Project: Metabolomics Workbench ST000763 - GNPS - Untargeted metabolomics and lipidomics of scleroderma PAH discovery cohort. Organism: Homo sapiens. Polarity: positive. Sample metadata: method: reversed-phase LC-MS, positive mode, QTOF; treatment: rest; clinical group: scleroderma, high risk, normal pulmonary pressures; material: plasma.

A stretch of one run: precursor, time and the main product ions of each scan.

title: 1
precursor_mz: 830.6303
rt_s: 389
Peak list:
772.5829 / 1000
771.4870 / 25
743.5769 / 115
742.5749 / 16
647.4949 / 14
184.0732 / 152

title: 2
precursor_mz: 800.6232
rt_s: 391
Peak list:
790.5696 / 29
773.5854 / 14
772.5735 / 18
768.5930 / 41
742.5726 / 1000
741.4623 / 12
740.5687 / 11
185.0752 / 14
184.0729 / 198

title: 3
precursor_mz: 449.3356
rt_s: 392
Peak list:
449.3393 / 895
432.3911 / 1000
431.3924 / 21
366.1855 / 18
350.3449 / 17
166.0939 / 130
165.0907 / 219
59.0633 / 546

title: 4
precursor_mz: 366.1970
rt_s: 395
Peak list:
366.2014 / 296
349.2909 / 231
331.2376 / 75
282.1833 / 121
279.1851 / 52
279.0920 / 1000
265.1342 / 50
257.2105 / 50
223.1080 / 211
201.0533 / 59
201.0406 / 146
149.0205 / 38
97.1013 / 41
88.1114 / 551

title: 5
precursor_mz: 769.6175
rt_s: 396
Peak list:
762.5876 / 64
761.5860 / 937
760.5822 / 1000
628.5380 / 35
580.5360 / 49
185.0757 / 46
184.0729 / 353

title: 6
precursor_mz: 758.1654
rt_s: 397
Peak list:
740.6147 / 36
185.0769 / 117
184.0737 / 1000
125.0001 / 25

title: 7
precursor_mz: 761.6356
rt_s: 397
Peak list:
759.1581 / 167
578.5179 / 28
505.3445 / 21
497.3413 / 41
496.3384 / 30
185.0753 / 443
184.9618 / 27
184.0728 / 1000
125.0002 / 87
86.0980 / 40

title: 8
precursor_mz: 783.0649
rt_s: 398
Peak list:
783.0691 / 87
765.6172 / 25
762.5813 / 35
761.5761 / 33
760.5842 / 74
724.4929 / 303
723.4932 / 252
600.5029 / 182
599.4976 / 177
578.5218 / 77
577.5153 / 63
184.0737 / 1000
146.9816 / 52
124.9999 / 26

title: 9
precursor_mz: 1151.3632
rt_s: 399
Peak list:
857.5944 / 17
783.5956 / 82
783.5629 / 165
782.5981 / 96
782.5695 / 1000
780.6046 / 16
779.6132 / 66
761.6296 / 32
761.5849 / 363
760.6260 / 65
760.5839 / 941
724.5113 / 47
723.4936 / 206
184.0738 / 201

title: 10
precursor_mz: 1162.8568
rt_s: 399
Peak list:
1162.8481 / 1000
805.6254 / 141
805.5984 / 66
783.5744 / 354
782.5665 / 621
772.5868 / 47
771.6142 / 47
770.6281 / 159
770.5697 / 77
761.5920 / 53
760.5781 / 355
757.6061 / 53
756.5900 / 47
184.0695 / 58

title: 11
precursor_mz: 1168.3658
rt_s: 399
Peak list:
1168.3680 / 1000
834.5909 / 98
816.5817 / 279
794.6019 / 308
786.6132 / 321
784.6181 / 105
783.5667 / 373
782.5993 / 125
782.5575 / 511
770.5991 / 124
768.6053 / 169
761.5977 / 306
760.6106 / 123
760.5837 / 422

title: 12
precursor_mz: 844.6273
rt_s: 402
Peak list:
786.5968 / 1000
184.0728 / 102

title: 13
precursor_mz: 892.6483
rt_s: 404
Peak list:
848.5520 / 42
834.5979 / 1000
833.5818 / 30
833.4978 / 36
832.5812 / 110
810.5921 / 450
809.5867 / 42
808.5872 / 31
751.5114 / 55
707.4304 / 48
697.4432 / 66
550.5573 / 25
526.3199 / 59
184.0718 / 98

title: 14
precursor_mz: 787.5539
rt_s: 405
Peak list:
785.0891 / 169
525.3735 / 40
524.3705 / 29
185.0750 / 400
184.9609 / 38
184.0725 / 1000
125.0000 / 90
86.0984 / 40

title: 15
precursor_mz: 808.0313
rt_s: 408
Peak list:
788.6013 / 483
787.5976 / 1000
786.5953 / 856
749.5045 / 222
625.5115 / 178
603.5356 / 45
185.0744 / 45
184.0720 / 414
146.9815 / 17

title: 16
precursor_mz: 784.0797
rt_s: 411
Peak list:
784.0841 / 135
782.5588 / 38
781.5900 / 63
775.5811 / 29
774.6073 / 50
760.5759 / 42
725.5013 / 35
725.4752 / 33
724.4664 / 33
723.4989 / 45
600.4963 / 30
186.0844 / 26
185.0770 / 77
184.0730 / 1000

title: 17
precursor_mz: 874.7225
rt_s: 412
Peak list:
816.6340 / 16
815.5035 / 23
808.5793 / 11
787.6010 / 1000
786.5995 / 123
775.5964 / 11
185.0762 / 10
184.0727 / 75

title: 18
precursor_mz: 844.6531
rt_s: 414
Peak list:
786.5981 / 1000
785.5343 / 14
184.0722 / 101

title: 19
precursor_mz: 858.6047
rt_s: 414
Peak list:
858.5934 / 1000
800.6188 / 106
799.5241 / 107
798.4809 / 9
786.5936 / 5
771.6204 / 24
771.5693 / 15
675.5297 / 62
653.5272 / 6
630.5363 / 9
629.5386 / 6
184.0728 / 20

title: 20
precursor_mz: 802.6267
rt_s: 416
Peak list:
802.6193 / 1000
775.5972 / 11
774.5886 / 9
770.6102 / 10
770.5868 / 8
769.5865 / 31
768.5622 / 10
744.5820 / 295
603.5338 / 15
220.1790 / 9
219.1730 / 21
186.0772 / 8
185.0771 / 19
184.0730 / 112

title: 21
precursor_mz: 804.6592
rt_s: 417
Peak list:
804.6535 / 253
746.6029 / 1000
414.2690 / 32
413.2643 / 29
184.0727 / 124

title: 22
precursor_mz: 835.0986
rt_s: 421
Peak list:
835.0999 / 390
812.6248 / 73
776.5274 / 715
776.4780 / 69
775.5231 / 1000
715.4362 / 51
652.5352 / 548
651.5313 / 967
629.5453 / 168
430.0897 / 63
371.0963 / 68
355.0685 / 61
184.0735 / 172
146.9814 / 126

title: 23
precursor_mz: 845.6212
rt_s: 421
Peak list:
845.6210 / 1000
828.4804 / 5
789.6042 / 6
787.6025 / 251
786.5494 / 114
785.5844 / 91
784.5959 / 8
762.6010 / 214
758.5812 / 11
662.5593 / 18
640.5773 / 10
492.3452 / 6
184.0740 / 65

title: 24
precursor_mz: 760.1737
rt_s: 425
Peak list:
742.6258 / 39
185.0755 / 94
184.0728 / 1000
124.9989 / 20

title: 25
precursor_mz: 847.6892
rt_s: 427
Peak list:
789.6160 / 1000
788.6190 / 54
788.5864 / 24
760.6334 / 86
760.5824 / 23
759.6492 / 15
759.6158 / 13
572.0085 / 13
185.0764 / 33
184.0722 / 297

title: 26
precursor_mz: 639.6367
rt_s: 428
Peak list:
639.6393 / 1000
637.6040 / 8
622.3169 / 39
566.2643 / 5
552.5349 / 90
534.5231 / 199
516.5157 / 15
282.2751 / 6
264.2686 / 60
88.1141 / 460

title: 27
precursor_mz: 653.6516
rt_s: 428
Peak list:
653.6504 / 1000
554.5370 / 184
553.5391 / 88
552.5342 / 277
536.5295 / 551
535.5254 / 184
534.5211 / 345
518.5256 / 35
516.5187 / 31
266.2741 / 45
265.2704 / 127
264.2662 / 131
102.1295 / 446
101.1108 / 27

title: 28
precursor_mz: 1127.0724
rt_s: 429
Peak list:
575.5179 / 898
574.5146 / 1000

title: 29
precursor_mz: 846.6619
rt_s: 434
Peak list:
788.6143 / 1000
759.5681 / 38
184.0729 / 626

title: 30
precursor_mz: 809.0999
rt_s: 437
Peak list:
809.1050 / 926
784.6345 / 546
784.5855 / 883
783.6360 / 898
774.5780 / 232
750.5800 / 426
749.5682 / 850
748.5559 / 281
721.5625 / 583
625.5731 / 645
624.5765 / 187
580.5368 / 798
579.5314 / 187
184.0729 / 1000

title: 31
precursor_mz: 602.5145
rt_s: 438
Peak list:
602.5142 / 1000
600.5743 / 14
584.5789 / 13
417.2582 / 8
88.1133 / 441
88.0797 / 14
88.0732 / 6

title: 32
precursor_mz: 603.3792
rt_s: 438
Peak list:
585.5833 / 24
89.1160 / 111
88.1132 / 1000

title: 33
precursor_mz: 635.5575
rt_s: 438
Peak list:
618.5167 / 664
600.5064 / 1000
599.4924 / 12
526.4659 / 14
340.2924 / 157
339.2905 / 120
338.2768 / 279
337.2744 / 194
336.2620 / 107
335.2592 / 97
262.2243 / 20
261.2195 / 29
244.2144 / 11
135.1174 / 11

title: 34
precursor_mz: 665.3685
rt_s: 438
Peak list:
665.3735 / 730
630.5338 / 66
623.3251 / 1000
605.3128 / 416
567.2614 / 438
549.2543 / 50
511.2083 / 72
485.2837 / 35
353.1904 / 49
335.1763 / 68
279.1152 / 57
271.2085 / 69
259.0745 / 36
215.1445 / 90

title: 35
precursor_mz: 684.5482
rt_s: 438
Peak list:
667.5266 / 821
649.5339 / 382
649.5063 / 254
643.2906 / 1000
624.7927 / 63
624.3250 / 145
387.2925 / 374
363.2965 / 85
339.2892 / 52
337.2700 / 300
313.2526 / 89
295.2390 / 43
121.1072 / 43
107.0857 / 43

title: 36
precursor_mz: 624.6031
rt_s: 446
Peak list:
624.6026 / 1000
606.5947 / 7
589.5652 / 7
589.5062 / 47
548.5481 / 25
435.3482 / 10
435.3393 / 6
381.3021 / 7
338.2815 / 7
327.2649 / 7
326.2882 / 9
234.1356 / 9
88.1123 / 8
59.0637 / 116

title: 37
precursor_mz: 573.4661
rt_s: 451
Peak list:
573.4655 / 1000
556.5048 / 22
538.4877 / 219
414.2682 / 19
356.2870 / 17
327.2869 / 44
314.2820 / 48
313.2755 / 16
300.2629 / 12
299.2563 / 32
286.2412 / 31
285.2447 / 17
182.1685 / 9
59.0628 / 246

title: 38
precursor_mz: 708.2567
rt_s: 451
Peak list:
708.2589 / 992
691.4680 / 12
690.5510 / 20
667.2327 / 1000
663.4539 / 244
652.4260 / 15
651.2077 / 79
611.1548 / 19
607.3883 / 85
593.5239 / 16
551.3245 / 90
495.2653 / 62
419.2283 / 14
88.1140 / 35

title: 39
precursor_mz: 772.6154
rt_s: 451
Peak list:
772.6107 / 1000
631.5651 / 136
504.3477 / 6
184.0734 / 116

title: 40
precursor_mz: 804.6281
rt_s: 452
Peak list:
804.6318 / 1000
799.6653 / 6
761.5200 / 6
745.4974 / 5
745.4647 / 10
744.5094 / 8
744.4528 / 6
663.5607 / 6
619.5606 / 6
414.2687 / 226
413.2670 / 223
387.2919 / 6
184.0729 / 29

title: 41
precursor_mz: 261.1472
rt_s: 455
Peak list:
261.1461 / 163
219.1193 / 150
201.0611 / 191
200.0601 / 48
177.0674 / 134
163.1509 / 172
160.0333 / 64
159.0318 / 334
158.9965 / 276
140.9990 / 60
140.0025 / 319
99.9815 / 252
98.9778 / 1000

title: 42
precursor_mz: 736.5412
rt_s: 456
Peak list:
736.5406 / 1000
701.6035 / 21
701.5591 / 83
669.5817 / 15
663.4474 / 86
611.2559 / 29
547.4754 / 51
491.4066 / 13
491.3744 / 52
439.3407 / 56
431.2722 / 24
358.9859 / 26
178.9999 / 22
74.0983 / 73

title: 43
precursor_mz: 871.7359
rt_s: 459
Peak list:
871.7333 / 211
813.6842 / 1000
184.0737 / 139

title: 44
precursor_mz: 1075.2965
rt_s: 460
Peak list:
1075.3030 / 1000
1040.2589 / 104
1015.6253 / 31
846.6365 / 34
835.6671 / 29
685.4302 / 97
446.1199 / 45
431.0857 / 43
430.0904 / 40
429.0903 / 37
371.0964 / 78
357.0746 / 35
355.0765 / 44
283.0492 / 33

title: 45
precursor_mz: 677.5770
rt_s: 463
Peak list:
677.5814 / 1000
660.5283 / 10
617.1942 / 13
603.2933 / 5
600.5128 / 5
579.5321 / 151
576.4401 / 5
380.2893 / 5
380.2714 / 5
379.2722 / 11
370.3489 / 5
287.1609 / 6
88.1123 / 16
59.0633 / 168

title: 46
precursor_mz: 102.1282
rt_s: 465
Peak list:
102.1292 / 1000
84.0825 / 10
74.0989 / 17
72.0818 / 6
61.0683 / 6
60.0846 / 375
60.0480 / 513
59.8986 / 6
58.0680 / 30
57.0738 / 14
53.0053 / 9

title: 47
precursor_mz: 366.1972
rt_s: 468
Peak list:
366.2006 / 365
349.2837 / 38
349.2177 / 31
324.1929 / 33
313.2535 / 29
283.2100 / 28
283.1762 / 58
282.1767 / 41
281.1994 / 48
279.0934 / 1000
240.1317 / 25
223.1147 / 49
201.0439 / 65
88.1135 / 464

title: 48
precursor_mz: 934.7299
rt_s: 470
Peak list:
876.6779 / 1000
874.5996 / 15
852.6647 / 17
849.6788 / 431
837.6759 / 28
833.6917 / 19
833.6622 / 19
823.6546 / 22
790.5984 / 86
769.5536 / 16
764.5896 / 43
693.3673 / 19
666.6123 / 39
184.0720 / 88

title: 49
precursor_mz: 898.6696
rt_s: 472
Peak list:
898.6621 / 1000
840.6995 / 5
840.6754 / 7
839.5881 / 166
823.6560 / 8
811.6823 / 26
811.6053 / 6
793.6672 / 43
715.6201 / 5
715.5914 / 19
693.6121 / 9
631.6303 / 5
88.1131 / 6

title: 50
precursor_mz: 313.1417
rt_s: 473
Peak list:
257.2537 / 65
254.1088 / 16
239.0792 / 16
239.0659 / 35
212.1373 / 81
205.1053 / 36
205.0851 / 303
184.0951 / 28
149.0229 / 1000
102.1257 / 15
91.0552 / 806
88.1127 / 38
59.0659 / 16
57.0767 / 15

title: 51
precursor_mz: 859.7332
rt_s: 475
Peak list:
842.5959 / 35
835.6457 / 16
824.6660 / 17
824.6538 / 14
823.6664 / 25
810.6458 / 13
806.6782 / 17
801.6826 / 1000
794.5657 / 18
617.5098 / 31
603.4733 / 12
413.2612 / 18
219.1683 / 13
184.0731 / 213

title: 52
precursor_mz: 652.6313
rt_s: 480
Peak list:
652.6262 / 1000
643.5312 / 255
634.6240 / 124
576.5523 / 50
575.4971 / 280
519.4364 / 408
435.3493 / 598
407.3107 / 99
379.2802 / 338
355.2852 / 813
263.2282 / 55
261.1109 / 67
88.1137 / 51
59.0627 / 79

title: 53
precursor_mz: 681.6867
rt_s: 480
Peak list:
681.6863 / 460
664.5274 / 32
664.4595 / 1000
621.3063 / 31
608.3937 / 261
607.4002 / 36
594.6021 / 24
591.3748 / 45
552.3329 / 155
551.3273 / 29
496.2733 / 121
495.2774 / 74
88.1127 / 124
59.0625 / 82

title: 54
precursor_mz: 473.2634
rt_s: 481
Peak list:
473.2668 / 537
414.2690 / 48
413.2646 / 1000
301.1544 / 45
88.1127 / 20
59.0612 / 86

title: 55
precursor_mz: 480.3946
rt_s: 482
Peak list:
480.3961 / 1000
463.4750 / 17
397.1422 / 12
310.1507 / 14
90.1199 / 59
89.1161 / 379
88.1129 / 855

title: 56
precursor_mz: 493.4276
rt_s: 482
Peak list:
476.3047 / 35
420.2419 / 15
406.2095 / 12
364.1776 / 22
103.1321 / 296
103.0867 / 40
102.1288 / 1000
101.1057 / 11
60.0878 / 16

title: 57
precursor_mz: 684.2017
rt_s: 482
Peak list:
684.1996 / 1000
489.0561 / 9
475.0047 / 7
429.0870 / 256
400.9832 / 17
355.0695 / 107
341.0173 / 159
324.9864 / 5
295.1055 / 12
281.0503 / 28
267.0000 / 17
221.0840 / 40
207.0314 / 20
147.0645 / 11

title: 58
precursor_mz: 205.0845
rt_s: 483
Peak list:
205.0838 / 87
190.1396 / 334
187.9942 / 249
170.9681 / 435
170.0843 / 158
169.9693 / 552
163.9739 / 387
163.9672 / 869
145.0561 / 146
123.0828 / 268
122.9398 / 101
118.0864 / 1000
88.1140 / 227
63.9300 / 339

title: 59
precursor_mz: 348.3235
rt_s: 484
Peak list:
348.3246 / 1000
331.2871 / 229
331.0001 / 239
313.2728 / 155
276.9009 / 54
253.0043 / 187
183.0642 / 44
176.9936 / 227
174.9943 / 86
113.0610 / 285
112.0742 / 114
98.9850 / 186
88.1146 / 56
86.0964 / 112

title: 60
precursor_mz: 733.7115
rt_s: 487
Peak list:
733.7171 / 1000
646.6201 / 33
628.6297 / 40
628.5931 / 116
569.4208 / 23
553.4806 / 38
429.3821 / 20
307.2692 / 11
184.0741 / 22
88.1138 / 227

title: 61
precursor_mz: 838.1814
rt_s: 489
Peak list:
838.1766 / 488
779.6075 / 697
778.6030 / 1000
655.6149 / 321
654.6118 / 624
632.6202 / 19

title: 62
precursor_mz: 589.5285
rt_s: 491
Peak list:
589.5260 / 1000
370.3539 / 107
369.3443 / 23
221.1131 / 5
199.1250 / 19
59.0634 / 242

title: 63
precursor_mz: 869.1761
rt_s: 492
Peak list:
869.1681 / 581
841.5765 / 80
838.6945 / 20
837.6827 / 1000
811.5905 / 39
809.6033 / 328
809.4087 / 39
788.2946 / 162
784.5878 / 19
784.5602 / 58
778.6108 / 135
778.5942 / 283
502.2942 / 46
184.0779 / 19

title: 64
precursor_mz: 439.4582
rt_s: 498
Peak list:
439.4588 / 706
422.3544 / 95
398.2940 / 137
397.2893 / 45
397.2176 / 49
352.3494 / 134
352.2269 / 60
352.2065 / 46
352.1844 / 52
338.2019 / 45
239.1547 / 98
102.1281 / 59
89.1158 / 54
88.1134 / 1000

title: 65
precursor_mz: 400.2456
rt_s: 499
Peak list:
400.2467 / 341
383.2835 / 98
383.2625 / 21
382.3360 / 14
311.2918 / 51
271.1516 / 171
220.9235 / 22
199.0709 / 21
121.0682 / 22
102.1300 / 50
88.1145 / 1000
74.1005 / 36

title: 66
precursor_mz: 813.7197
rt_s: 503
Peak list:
795.6871 / 1000
651.6452 / 54
650.6499 / 10
633.6355 / 379
632.6320 / 57
617.6363 / 18
615.6264 / 107
614.6270 / 17
603.6234 / 17
282.2804 / 11
265.2709 / 78
264.2683 / 113
184.0728 / 59

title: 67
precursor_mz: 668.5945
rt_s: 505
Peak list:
668.6042 / 1000
650.6428 / 61
633.5685 / 61
623.6111 / 137
605.5986 / 150
581.6010 / 37
413.2733 / 56
371.3533 / 21
370.3518 / 44
369.3534 / 39
368.3203 / 37
264.2666 / 48
89.1150 / 19
88.1122 / 277

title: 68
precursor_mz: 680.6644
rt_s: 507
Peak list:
680.6647 / 1000
663.4535 / 417
607.3832 / 116
604.5932 / 27
551.3273 / 90
547.4675 / 108
519.4423 / 29
495.2691 / 59
463.3771 / 26
439.2004 / 29
435.3410 / 110
383.3155 / 128
381.2964 / 50
59.0628 / 86

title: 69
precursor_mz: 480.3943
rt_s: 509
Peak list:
480.3955 / 1000
379.2346 / 9
90.1195 / 25
89.1166 / 325
88.1133 / 816

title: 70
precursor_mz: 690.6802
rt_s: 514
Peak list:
690.6780 / 1000
673.4860 / 11
655.6044 / 22
655.5415 / 81
632.6353 / 11
575.4973 / 31
568.8048 / 14
417.3383 / 24
393.3484 / 15
369.3507 / 180
337.2790 / 43
337.2690 / 12
88.1106 / 19
59.0627 / 85

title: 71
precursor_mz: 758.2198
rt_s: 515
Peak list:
758.2202 / 1000
673.6345 / 14
503.1064 / 96
429.0880 / 58
415.0374 / 41
355.0694 / 36
341.0196 / 51
326.9682 / 10
295.1033 / 14
281.0513 / 108
221.0839 / 25
207.0359 / 10
184.0719 / 48
147.0639 / 14

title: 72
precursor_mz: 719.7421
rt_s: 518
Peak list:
719.7372 / 1000
702.6121 / 34
702.5087 / 29
701.7211 / 43
661.5436 / 42
660.6212 / 63
659.9513 / 35
659.6231 / 140
632.6243 / 45
618.6296 / 83
618.6094 / 194
340.2907 / 33
282.2799 / 46
88.1132 / 213

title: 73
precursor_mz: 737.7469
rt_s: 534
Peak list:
737.7473 / 1000
735.3898 / 5
702.5765 / 17
650.6415 / 94
632.6323 / 224
614.6239 / 15
282.2801 / 5
264.2685 / 34
88.1135 / 342

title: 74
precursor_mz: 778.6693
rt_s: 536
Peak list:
778.6583 / 1000
761.6257 / 128
743.6135 / 873
731.5841 / 25
725.6069 / 72
713.5712 / 32
710.3806 / 282
491.3383 / 38
489.3147 / 26
473.3286 / 234
461.2902 / 56
221.0470 / 147
193.0149 / 28
88.1131 / 47

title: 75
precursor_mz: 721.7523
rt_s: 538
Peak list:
721.7525 / 1000
719.1914 / 8
704.6228 / 12
686.6125 / 24
634.6477 / 112
616.6396 / 14
580.5336 / 57
451.2181 / 48
424.3766 / 9
397.2744 / 34
370.3547 / 7
266.2822 / 7
88.1134 / 260
59.0632 / 17

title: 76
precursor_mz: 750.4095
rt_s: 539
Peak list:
750.4030 / 197
709.3776 / 1000
693.3455 / 13
88.1130 / 17

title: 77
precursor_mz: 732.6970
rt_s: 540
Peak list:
732.6975 / 1000
730.3742 / 12
715.5835 / 62
674.6559 / 20
674.6276 / 17
664.6529 / 19
646.6442 / 49
547.3257 / 19
463.3135 / 17
373.2749 / 15
193.0164 / 16
184.0741 / 21
120.9969 / 9
88.1131 / 120

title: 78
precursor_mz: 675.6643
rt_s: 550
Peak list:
675.6637 / 124
658.6380 / 40
640.6261 / 1000
360.3520 / 384

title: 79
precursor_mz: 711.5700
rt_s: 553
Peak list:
711.5745 / 1000
693.7028 / 20
693.6810 / 20
578.5197 / 253
577.5300 / 19
577.5061 / 34
550.4760 / 19
466.3950 / 25
438.3633 / 311
437.3582 / 180
412.3511 / 287
411.3481 / 183
343.2312 / 45
343.2150 / 29

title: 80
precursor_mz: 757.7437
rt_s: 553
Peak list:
757.7396 / 1000
697.5850 / 127
338.2468 / 33
337.2409 / 44
100.1133 / 309
83.0872 / 16
55.0571 / 5

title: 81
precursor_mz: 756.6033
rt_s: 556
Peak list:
756.6031 / 1000
739.6474 / 8
714.5755 / 14
697.5967 / 8
697.4664 / 6
696.5845 / 302
687.5721 / 18
636.5244 / 11
416.3183 / 12
397.3022 / 19
366.1380 / 9
355.2499 / 6
337.2403 / 132
100.1113 / 13

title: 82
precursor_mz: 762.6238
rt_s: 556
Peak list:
745.6349 / 260
680.6166 / 824
601.5153 / 388
575.5029 / 93
573.4867 / 397
547.4696 / 198
545.4548 / 638
519.4409 / 226
517.4216 / 425
491.4061 / 402
489.3892 / 105
467.4051 / 356
465.3926 / 1000
463.3767 / 397

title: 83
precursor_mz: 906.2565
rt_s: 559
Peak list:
906.2552 / 1000
889.2296 / 14
651.1407 / 6
577.1244 / 6
503.1056 / 16
429.0872 / 176
415.0353 / 11
355.0692 / 117
341.0169 / 42
295.1028 / 12
281.0505 / 37
266.9982 / 6
221.0835 / 33
207.0313 / 9

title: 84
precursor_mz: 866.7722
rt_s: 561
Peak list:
866.7708 / 1000
849.7505 / 131
849.6841 / 15
831.7426 / 174
806.5959 / 57
603.5377 / 59
593.5146 / 25
579.5327 / 26
577.5181 / 324
575.5016 / 446
551.5019 / 344
549.4856 / 353
547.4703 / 20
263.2359 / 13

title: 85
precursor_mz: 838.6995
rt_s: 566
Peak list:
838.6893 / 1000
821.6644 / 66
803.6525 / 11
791.5560 / 54
773.5362 / 65
761.5049 / 84
601.5164 / 16
599.5045 / 123
593.4894 / 15
565.4817 / 106
551.5026 / 39
541.4230 / 25
539.4095 / 17
493.4268 / 97

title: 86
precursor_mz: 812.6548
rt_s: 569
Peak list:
812.6436 / 1000
795.6233 / 140
777.6031 / 13
675.4214 / 12
645.4763 / 11
627.5366 / 26
627.5126 / 11
603.4474 / 17
523.4739 / 13
237.1126 / 16
209.0842 / 10
197.0798 / 115
184.0740 / 34
149.1319 / 15

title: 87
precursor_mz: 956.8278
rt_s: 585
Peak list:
953.7723 / 25
939.8196 / 19
898.7032 / 69
898.6699 / 32
896.4229 / 20
874.7547 / 18
874.6954 / 1000
873.6984 / 38
873.6631 / 20
871.6758 / 208
794.7944 / 19
623.5070 / 30
88.1133 / 161

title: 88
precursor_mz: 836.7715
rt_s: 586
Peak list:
836.7618 / 1000
819.7089 / 16
577.5172 / 378
563.4670 / 11
549.4866 / 18
537.4555 / 5
533.7493 / 9
532.7424 / 6
88.1130 / 239

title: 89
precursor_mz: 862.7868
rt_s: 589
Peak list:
862.7777 / 1000
845.7191 / 11
603.5331 / 247
577.5196 / 9
575.5000 / 69
563.4680 / 8
549.4880 / 18
547.4662 / 6
88.1129 / 249

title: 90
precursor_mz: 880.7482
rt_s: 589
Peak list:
863.7047 / 378
798.6658 / 1000
623.5016 / 147
621.4868 / 233
607.5273 / 82
593.5135 / 83
585.4879 / 64
583.4700 / 219
561.4855 / 861
559.4713 / 417
535.4656 / 86
337.2725 / 70
299.2594 / 66
197.0802 / 72

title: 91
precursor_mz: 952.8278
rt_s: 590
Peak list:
952.8189 / 1000
935.7059 / 157
905.6394 / 18
875.5853 / 20
863.5728 / 12
845.5385 / 84
655.4600 / 11
653.4692 / 12
621.2986 / 19
601.5163 / 46
599.4979 / 10
593.2524 / 16
102.1282 / 129
100.1142 / 15
